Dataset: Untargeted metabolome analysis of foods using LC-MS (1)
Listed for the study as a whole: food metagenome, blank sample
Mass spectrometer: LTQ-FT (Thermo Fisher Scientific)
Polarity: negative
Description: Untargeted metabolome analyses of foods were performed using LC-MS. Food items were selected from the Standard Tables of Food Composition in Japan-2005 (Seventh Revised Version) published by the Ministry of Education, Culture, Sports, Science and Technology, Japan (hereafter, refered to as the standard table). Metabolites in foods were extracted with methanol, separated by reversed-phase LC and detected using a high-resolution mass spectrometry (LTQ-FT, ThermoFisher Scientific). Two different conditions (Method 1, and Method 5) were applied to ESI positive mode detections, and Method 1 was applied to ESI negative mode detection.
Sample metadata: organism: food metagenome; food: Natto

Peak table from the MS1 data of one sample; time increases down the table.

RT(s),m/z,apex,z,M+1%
4368,1001.533,1.7e5,1,57
4375,372.276,1.3e5,1,18
4375,999.518,5.7e4,1,55
4378,1113.549,8.8e4,1,58
4382,675.359,2.7e5,1,32
4387,837.463,2.8e5,1,45
4387,1089.542,2.3e5,1,62
4387,513.354,6.0e4,1,31
4389,811.396,1.3e5,1,40
4399,438.297,1.5e5,1,22
4399,372.276,9.1e4,-,-
4407,763.427,1.3e5,1,40
4419,949.451,7.4e4,1,43
4424,639.360,2.1e5,1,30
4427,647.380,1.0e5,1,32
4437,382.260,1.4e5,1,18
4437,967.491,7.0e4,1,46
4442,555.377,6.6e4,1,27
4449,1015.510,2.9e5,1,52
4449,969.507,1.1e5,1,47
4451,311.223,1.7e5,1,17
4451,894.532,6.4e4,1,42
4456,474.262,2.9e5,1,20
4456,811.397,1.9e5,1,40
4482,1005.483,9.4e4,1,46
4492,527.371,1.0e5,1,25
4494,728.345,6.4e4,1,41
4505,837.465,9.9e4,1,45
4505,1045.522,6.1e4,1,52
4505,999.518,5.7e4,1,49
4510,633.400,3.1e5,1,37
4523,372.276,1.8e5,1,18
4526,891.476,8.7e4,1,48
4533,949.533,2.7e5,1,50
4533,1114.631,2.2e5,1,51
4533,639.360,1.6e5,1,26
4536,372.239,1.5e5,1,17
4553,723.381,7.7e4,1,37
4553,301.239,6.5e4,1,16
4568,396.275,2.1e5,1,19
4576,1029.529,1.2e5,1,51
4579,793.364,6.2e4,1,30
4586,1072.675,6.5e4,1,58
4588,679.407,1.5e5,1,38
4588,438.263,7.7e4,1,18
4600,414.286,9.6e4,1,20
4612,396.275,1.8e5,1,21
4615,983.521,2.9e5,1,55
4617,386.291,8.7e4,1,19
4620,470.324,1.2e5,1,22
4641,939.496,2.3e5,1,53
4686,438.262,2.3e5,1,19
4707,749.448,1.6e5,1,46
4712,823.448,1.7e5,1,43
4728,502.294,7.5e4,1,23
4730,313.239,6.1e4,1,15
4745,793.364,6.6e4,1,33
4750,279.233,1.5e5,1,16
4753,649.344,8.2e4,1,31
4753,1080.626,6.8e4,1,53
4775,386.255,1.9e5,1,17
4784,999.516,1.8e5,1,53
4784,953.511,1.2e5,1,55
4817,386.292,1.0e5,1,19
4844,279.233,2.8e5,1,15
4846,1430.854,1.6e5,1,68
4855,1130.664,1.4e5,1,58
4859,699.381,1.4e5,1,30
4859,653.376,8.1e4,1,32
4866,837.466,8.0e4,1,44
4890,603.338,1.4e5,1,31
4890,649.344,8.2e4,1,32
4898,485.323,1.2e5,1,24
4936,563.334,1.1e5,1,28
4936,812.503,6.4e4,1,38
4942,649.344,1.1e5,1,31
4944,603.338,1.4e5,1,32
4973,400.307,2.0e5,1,20
4988,563.334,6.2e4,1,24
5036,939.497,6.8e4,1,50
5058,936.567,7.4e4,1,52
5061,1022.639,1.1e5,1,56
5064,546.320,6.6e4,1,25
5114,499.339,1.3e5,1,26
5114,579.339,5.8e4,1,27
5129,597.423,1.2e5,-,-
5129,295.228,1.1e5,1,16
5131,427.293,6.3e4,1,18
5133,1050.710,1.2e5,1,52
5136,255.233,8.6e4,1,14
5136,952.626,6.3e4,1,43
5142,822.563,6.4e4,1,37
5144,826.520,8.3e4,1,46
5146,369.276,1.2e5,1,17
5146,1051.694,6.1e4,1,49
5151,598.408,2.3e5,1,28
5157,1065.654,7.4e4,1,60
5160,505.314,7.7e4,1,11
5166,504.310,2.9e5,-,-
5170,1096.683,1.3e5,1,61
5172,925.590,1.1e5,1,48
5175,478.294,1.4e5,1,21
5184,790.562,5.7e4,1,44
5186,883.583,7.3e4,1,45
5198,579.339,8.3e4,1,25
5198,283.228,5.7e4,1,19
5201,1020.624,2.8e5,1,56
5211,520.268,1.6e5,1,25
5211,529.302,1.1e5,1,25
5214,950.582,2.8e5,1,55
5222,1052.650,2.2e5,1,59
5238,525.366,9.5e4,1,27
5243,925.586,2.4e5,1,50
5259,1020.624,8.1e4,1,57
5262,697.475,1.5e5,1,36
5273,581.428,1.0e5,1,33
5283,407.292,8.8e4,1,22
5296,370.260,8.5e4,1,17
5298,1090.743,6.6e4,1,59
5312,441.309,7.9e4,1,19
5314,611.440,2.0e5,1,31
5314,1034.645,1.2e5,1,51
5314,1130.776,9.9e4,1,59
5318,762.532,1.0e5,1,41
5322,990.717,7.3e4,1,56
5326,334.239,1.2e5,1,18
5344,1036.617,5.8e4,-,-
5357,340.250,1.5e5,1,15
5366,340.249,3.1e5,1,17
5366,847.584,2.3e5,1,47
5366,939.605,5.6e4,1,46
5368,612.424,2.2e5,1,32
5368,859.584,1.4e5,1,46
5384,981.509,1.7e5,1,50
5387,1066.667,2.6e5,1,56
5392,547.340,8.2e4,1,27
5408,408.276,1.4e5,1,20
5410,1088.651,8.9e4,1,56
5410,1038.672,6.4e4,1,46
5415,1071.576,1.1e5,1,56
5418,1054.613,1.3e5,1,55
5420,1067.670,1.2e5,1,28
5423,285.244,5.9e4,1,15
5441,1020.625,1.7e5,1,55
5441,1054.613,1.0e5,1,56
5443,939.604,2.5e5,1,50
5443,964.601,8.2e4,1,53
5448,727.413,8.6e4,1,35
5451,595.444,2.7e5,1,32
5451,711.492,1.4e5,1,35
5462,1070.644,6.7e4,1,50
5465,1036.653,2.4e5,1,50
5465,1035.643,1.9e5,-,-
5465,505.302,7.7e4,1,21
5465,1024.656,7.5e4,1,51
5472,1048.655,2.2e5,1,61
5472,1008.625,1.5e5,1,55
5472,597.296,5.7e4,-,-
5484,733.537,1.6e5,1,41
5484,336.255,8.3e4,1,17
5494,1022.642,9.4e4,1,51
5506,354.265,6.5e4,1,22
5510,342.265,1.4e5,-,-
5512,354.266,7.6e4,1,19
5522,342.265,2.6e5,1,17
5522,298.239,5.8e4,1,15
5529,625.456,2.3e5,1,33
5536,522.321,6.8e4,1,22
5560,1054.616,8.5e4,1,58
5560,1080.685,6.9e4,1,59
5562,561.356,1.7e5,1,35
5562,1034.644,1.7e5,1,60
5580,1052.690,1.3e5,1,57
5583,1102.670,2.8e5,1,63
5587,1054.615,8.4e4,1,56
5595,1022.642,8.6e4,1,52
5604,1036.657,1.9e5,1,53
5604,1034.641,7.0e4,1,56
5611,964.601,6.5e4,1,49
5613,1096.713,2.2e5,1,58
5618,1008.627,7.7e4,1,56
5620,318.244,1.1e5,1,19
5626,735.553,6.6e4,1,41
5631,354.265,2.3e5,1,16
5637,1068.627,1.8e5,1,59
5640,1050.671,2.1e5,1,60
5642,1036.656,1.5e5,1,55
5645,1022.640,2.1e5,1,55
5650,1062.672,7.5e4,1,51
5657,609.460,1.3e5,1,35
5663,342.265,2.4e5,1,19
5663,1052.686,8.7e4,1,55
5690,1037.659,2.2e5,-,-
5706,1064.687,2.7e5,1,59
5711,809.554,1.8e5,1,27
5714,1004.631,1.8e5,1,57
5714,639.471,9.8e4,1,33
5716,978.617,1.6e5,1,53
5716,1010.589,7.0e4,-,-
5725,342.265,1.6e5,1,19
5725,1048.660,6.7e4,1,54
5732,1020.666,1.0e5,1,59
5736,1106.610,9.8e4,1,53
5743,1052.646,1.1e5,1,24
5743,1052.622,7.0e4,-,-
5751,1020.631,8.5e4,1,49
5753,1004.636,2.2e5,1,53
5753,1023.647,8.4e4,1,22
5760,992.594,1.1e5,1,39
5773,1034.642,1.4e5,1,56
5776,1022.644,1.6e5,-,-
5776,1026.608,1.3e5,1,18
5780,1050.673,2.3e5,1,55
5780,1068.630,1.0e5,1,54
5802,1036.658,1.5e5,1,53
5804,1020.626,2.5e5,1,53
5807,992.592,9.9e4,-,-
5811,978.616,2.8e5,1,52
5813,1022.641,1.4e5,1,50
5813,356.281,1.0e5,1,19
5818,362.270,8.5e4,1,21
5835,368.281,2.3e5,1,21
5835,1066.703,1.6e5,1,61
5839,1034.642,9.7e4,1,53
5844,1024.602,1.5e5,1,57
5847,1036.656,1.3e5,1,57
5847,623.476,7.5e4,1,31
5852,350.270,1.6e5,1,18
5854,1052.686,2.9e5,1,54
5857,1020.661,1.9e5,1,55
5859,1108.713,1.8e5,1,62
5859,1006.646,6.5e4,1,44
5866,312.255,1.2e5,1,16
5869,713.569,9.1e4,1,40
5876,1051.674,1.4e5,-,-
5898,1024.603,1.8e5,1,59
5898,1034.679,1.7e5,1,63
5900,1040.627,1.4e5,1,18
5902,356.281,2.6e5,-,-
5924,201.335,1.1e5,-,-
5931,1006.687,1.9e5,1,42
5933,1005.647,1.1e5,-,-
5933,1004.647,5.9e4,-,-
5935,201.335,1.2e5,-,-
5938,1006.608,2.9e5,-,-
5938,962.257,6.2e4,-,-
5938,964.835,6.1e4,-,-
5938,613.864,6.1e4,-,-
5938,843.105,5.8e4,-,-
5953,1066.710,2.1e5,1,56
5959,978.619,7.3e4,1,48
5961,1036.662,1.0e5,1,53
5963,382.297,2.2e5,1,21
5977,1024.607,6.9e4,1,52
5978,1050.679,1.5e5,-,-
5980,992.592,1.1e5,1,39
5988,1051.682,8.7e4,-,-
6008,1006.606,1.8e5,1,40
6008,533.335,7.7e4,-,-
6008,1028.633,6.8e4,1,48
6008,1044.607,5.9e4,1,57
6010,1006.588,1.0e5,1,30
6010,1052.639,8.0e4,1,49
6012,1068.665,8.6e4,1,69
6025,1020.622,5.8e4,-,-
6026,271.228,1.1e5,1,17
6026,741.603,6.9e4,1,37
6028,595.291,2.8e5,1,27
6028,921.596,1.3e5,1,45
6030,1050.675,2.3e5,1,59
6030,285.244,8.4e4,1,14
6030,1068.632,7.9e4,1,57
6036,1018.650,1.4e5,1,43
6036,1138.766,8.1e4,1,56
6043,1062.675,8.7e4,1,56
6043,759.457,8.0e4,1,39
6047,378.302,7.7e4,1,25
6049,1006.588,9.0e4,1,26
6059,204.139,2.3e5,-,-
6059,690.577,8.9e4,-,-
6059,204.339,8.0e4,-,-
6059,789.228,6.4e4,-,-
6061,613.851,6.4e4,-,-
6062,1019.664,2.8e5,-,-
6062,1022.609,2.2e5,1,11
6062,1018.666,1.5e5,-,-
6062,204.339,1.1e5,-,-
6062,613.827,8.9e4,-,-
6062,750.211,7.8e4,-,-
6062,747.096,6.7e4,-,-
6062,748.650,5.8e4,-,-
6064,1020.738,1.7e5,1,42
6064,1021.588,1.7e5,1,39
6064,1020.493,6.4e4,3,118
6064,1020.858,5.7e4,-,-
6066,690.567,1.3e5,-,-
6066,613.839,1.3e5,-,-
6066,789.217,9.7e4,-,-
6066,1120.628,8.1e4,-,-
6066,1124.128,6.2e4,-,-
6066,1127.650,6.0e4,-,-
6066,1012.998,5.7e4,-,-
6067,843.105,1.2e5,-,-
6067,962.256,1.1e5,-,-
6067,964.836,1.1e5,-,-
6067,562.955,1.0e5,-,-
6067,517.721,9.5e4,-,-
6067,614.744,9.1e4,-,-
6067,563.837,9.0e4,-,-
6067,552.455,8.6e4,-,-
6067,959.690,8.2e4,-,-
6067,673.227,8.2e4,-,-
6067,561.200,7.1e4,-,-
6067,967.429,7.1e4,-,-
6067,1021.776,6.8e4,1,41
6067,394.616,6.7e4,-,-
6067,612.651,6.6e4,-,-
6067,560.326,6.5e4,-,-
6067,424.970,6.5e4,-,-
6067,562.076,6.4e4,-,-
6067,1028.444,6.3e4,-,-
6067,519.215,6.2e4,2,47
6067,460.384,5.9e4,-,-
6067,1020.896,5.9e4,1,49
6067,677.026,5.8e4,-,-
6069,552.445,6.2e4,-,-
6071,690.555,9.7e4,-,-
6071,789.204,7.1e4,-,-
6079,1080.730,2.0e5,1,58
6081,1019.689,8.8e4,-,-
6090,204.139,1.2e5,-,-
6090,1021.590,1.0e5,-,-
6090,1020.565,8.0e4,-,-
6090,690.545,6.3e4,-,-
6092,613.819,6.0e4,-,-
6096,992.640,1.9e5,1,46
6097,1138.775,9.4e4,1,59
6099,201.336,9.9e4,-,-
6099,1005.647,8.2e4,-,-
6099,1007.578,7.7e4,1,32
6100,1006.579,1.7e5,1,49
6100,1006.715,7.8e4,1,57
6110,1034.639,1.2e5,1,57
6114,1020.603,8.6e4,1,24
6122,1006.609,1.1e5,1,34
6123,815.520,1.3e5,1,41
6129,1046.679,2.6e5,1,60
6134,859.547,1.8e5,1,45
6136,1032.670,1.7e5,-,-
6136,1020.624,1.1e5,1,61
6136,703.431,7.4e4,1,32
6138,1066.655,1.7e5,1,64
6138,206.942,8.4e4,-,-
6138,1056.665,6.2e4,1,56
6140,613.849,9.3e4,-,-
6142,964.837,1.0e5,-,-
6142,962.255,1.0e5,-,-
6142,562.956,9.6e4,-,-
6142,690.584,9.5e4,-,-
6142,614.745,8.7e4,-,-
6142,750.211,8.0e4,-,-
6142,517.720,7.9e4,-,-
6142,613.860,7.3e4,-,-
6142,959.686,7.2e4,-,-
6142,673.225,7.1e4,-,-
6142,563.839,7.1e4,-,-
6142,561.199,7.0e4,-,-
6142,789.230,7.0e4,-,-
6142,748.649,6.8e4,-,-
6142,560.324,5.8e4,-,-
6142,789.241,5.7e4,-,-
6142,552.465,5.6e4,-,-
6143,206.942,1.7e5,-,-
6143,1035.601,1.4e5,-,-
6143,843.105,1.1e5,-,-
6143,1035.751,7.8e4,1,44
6143,612.650,7.7e4,-,-
6143,747.093,7.5e4,-,-
6143,1120.624,7.4e4,-,-
6143,207.142,7.2e4,-,-
6143,677.029,7.2e4,-,-
6143,1124.128,6.8e4,-,-
6143,967.434,6.7e4,-,-
6143,1127.654,6.2e4,-,-
6143,552.471,5.8e4,-,-
6145,1035.720,1.8e5,-,-
6145,1033.675,1.5e5,-,-
6145,690.598,7.6e4,-,-
6145,562.076,7.2e4,-,-
6145,519.215,6.9e4,1,31
6150,690.564,5.6e4,-,-
6168,1034.729,1.1e5,-,-
6170,613.849,6.3e4,-,-
6173,1035.602,6.4e4,-,-
6190,384.313,9.7e4,1,24
6194,1033.700,5.9e4,-,-
6195,1020.699,1.2e5,1,42
6195,1020.712,8.3e4,1,39
6197,1021.700,8.7e4,1,25
6197,204.139,6.9e4,-,-
